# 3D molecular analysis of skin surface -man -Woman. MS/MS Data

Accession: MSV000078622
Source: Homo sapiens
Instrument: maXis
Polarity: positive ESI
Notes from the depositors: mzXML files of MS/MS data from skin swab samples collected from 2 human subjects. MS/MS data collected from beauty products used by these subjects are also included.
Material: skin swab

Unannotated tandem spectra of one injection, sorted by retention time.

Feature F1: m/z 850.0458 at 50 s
strong (>30%): 850.052 808.015 755.948 755.870 752.019 724.612 721.128 695.119 667.056 409.126 369.116 365.127 198.915
medium (5-30%): 847.639 823.156 788.915 784.845 761.156 760.036 759.186 730.716 725.250 683.357 651.866 568.023 480.950 350.147 81.114

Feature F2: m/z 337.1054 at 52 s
strong (>30%): 337.106 317.080 292.899 267.951 204.931 158.150 107.096
medium (5-30%): 319.114 295.196 207.139 180.074 177.079 140.913

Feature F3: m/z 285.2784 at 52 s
strong (>30%): 273.736 270.001 269.239 267.160 266.923 265.099 258.072 255.969 244.223 238.066 229.087 225.217 209.043 208.005 198.141 167.142 150.987
medium (5-30%): 268.079 266.143 223.227

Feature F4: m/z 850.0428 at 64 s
strong (>30%): 850.043 807.995 757.991 740.097 700.097 619.422
medium (5-30%): 834.559 814.857 807.663 724.114 707.076 701.826 675.922 674.706 660.886 597.954 421.979 282.759

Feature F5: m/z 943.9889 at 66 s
strong (>30%): 943.986 789.016 763.805 449.193 406.903 277.168 158.975
medium (5-30%): 927.084 863.228 835.083 773.966 704.084 612.773 518.487 514.343 474.417 443.935 355.092 294.902 286.258

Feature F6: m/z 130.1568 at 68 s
strong (>30%): 128.070

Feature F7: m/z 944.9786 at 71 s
strong (>30%): 724.254 704.169 558.510 139.009 129.054
medium (5-30%): 905.630 774.608

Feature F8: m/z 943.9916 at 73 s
strong (>30%): 943.993
medium (5-30%): 732.929 533.191 516.833 483.726 326.865

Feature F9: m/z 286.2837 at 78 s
strong (>30%): 284.312 269.250 269.149 259.035 244.989 216.206 197.090 163.153 121.104
medium (5-30%): 266.946

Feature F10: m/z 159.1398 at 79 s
strong (>30%): 157.051 141.960 139.107 132.099
medium (5-30%): 141.117

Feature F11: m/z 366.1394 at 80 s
strong (>30%): 366.140 364.071 349.240 319.153 302.145 283.222 283.141 281.970 281.179 279.137 180.184 98.972
medium (5-30%): 361.804

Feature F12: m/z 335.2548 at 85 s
strong (>30%): 302.217 286.136 267.160 233.038 149.046
medium (5-30%): 227.196 177.010

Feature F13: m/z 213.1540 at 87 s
strong (>30%): 211.016 198.029 194.092 173.155 171.173 153.993 149.056 143.995 141.093 135.120 125.094
medium (5-30%): 95.084

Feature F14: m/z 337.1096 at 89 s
strong (>30%): 337.108
medium (5-30%): 319.285 299.118 287.006 256.090 249.112 224.770 187.015 125.094 93.002

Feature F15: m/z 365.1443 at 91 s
strong (>30%): 363.221 362.440 358.702 309.226 305.245 279.240 251.802 247.954 219.048 195.097 184.890 154.087 150.884 100.864
medium (5-30%): 192.838

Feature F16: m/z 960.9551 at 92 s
strong (>30%): 960.969 958.000 880.034 873.022 837.956 785.509 751.288 702.064 701.847 679.975 565.455 445.871 360.975
medium (5-30%): 371.177

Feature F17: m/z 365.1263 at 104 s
strong (>30%): 318.254 302.062 295.002 294.961 284.986 279.001 260.180 251.171 136.905 134.956 126.987

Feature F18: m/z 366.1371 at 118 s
strong (>30%): 366.138 326.207 270.924 254.103 198.994 128.131 118.011 116.933 115.061
medium (5-30%): 291.141 218.915

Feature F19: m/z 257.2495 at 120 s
strong (>30%): 257.249 255.126 253.121 241.209 240.147 239.164 237.182 219.210 216.006 187.028 139.067 127.092 117.847 105.040
medium (5-30%): 255.266 233.002 224.132 201.928 199.944 198.192 192.893 171.173 171.142 141.088 130.073 124.119 119.028 89.890

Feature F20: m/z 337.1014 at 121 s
strong (>30%): 337.106
medium (5-30%): 335.256 335.211 318.162 314.128 312.155 311.305 311.168 300.876 295.142 285.689 263.248 247.130 228.205 90.976
weak (<5%): 213.248

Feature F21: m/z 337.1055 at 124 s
strong (>30%): 337.103
medium (5-30%): 293.182 279.203 272.746 209.083

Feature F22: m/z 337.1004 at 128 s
strong (>30%): 337.104
medium (5-30%): 335.255 334.928 326.768 325.276 319.181 318.084 316.949 314.201 312.046 311.185 307.150 306.254 295.196 294.783 260.983 253.174 244.880 243.014 233.890 227.133 221.032 179.965 158.967 109.028
weak (<5%): 332.877 257.005

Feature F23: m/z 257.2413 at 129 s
strong (>30%): 243.182 239.238 239.149 219.210 217.081 213.914 213.056 198.944 197.087 196.174 175.937 173.126 172.906 159.130 117.034 111.110 108.993 107.085
medium (5-30%): 139.119

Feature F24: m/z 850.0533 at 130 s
strong (>30%): 850.049 808.002 676.574 576.670 364.987 323.234
medium (5-30%): 655.943 535.713 446.539 357.012 348.968 186.126 155.985

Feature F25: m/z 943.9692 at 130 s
strong (>30%): 892.780 884.125 860.021 841.122 832.773 828.024 797.200 775.883 771.996 695.928 691.451 687.109 660.749 628.456 564.821 519.126 129.058

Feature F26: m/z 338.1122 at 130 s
strong (>30%): 338.108 335.894 321.269 319.068 313.197 305.311 281.236 252.146 233.154 222.855 211.065

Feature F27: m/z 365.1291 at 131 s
strong (>30%): 363.240 345.216 330.231 324.197 309.905 308.016 292.726 281.166 221.032 205.003

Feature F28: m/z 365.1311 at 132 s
strong (>30%): 365.136
medium (5-30%): 345.086 300.959 299.187 271.164 172.135

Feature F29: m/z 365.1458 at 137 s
strong (>30%): 339.233 322.723 317.871 279.077 270.984 248.983 194.877 192.899 167.089 162.934
medium (5-30%): 152.058

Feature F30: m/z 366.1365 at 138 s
strong (>30%): 366.133 364.109 364.029 351.169 346.085 305.252 305.155 301.159 299.190 297.053 263.132 250.966 218.939 155.995
medium (5-30%): 279.160 234.036 167.073
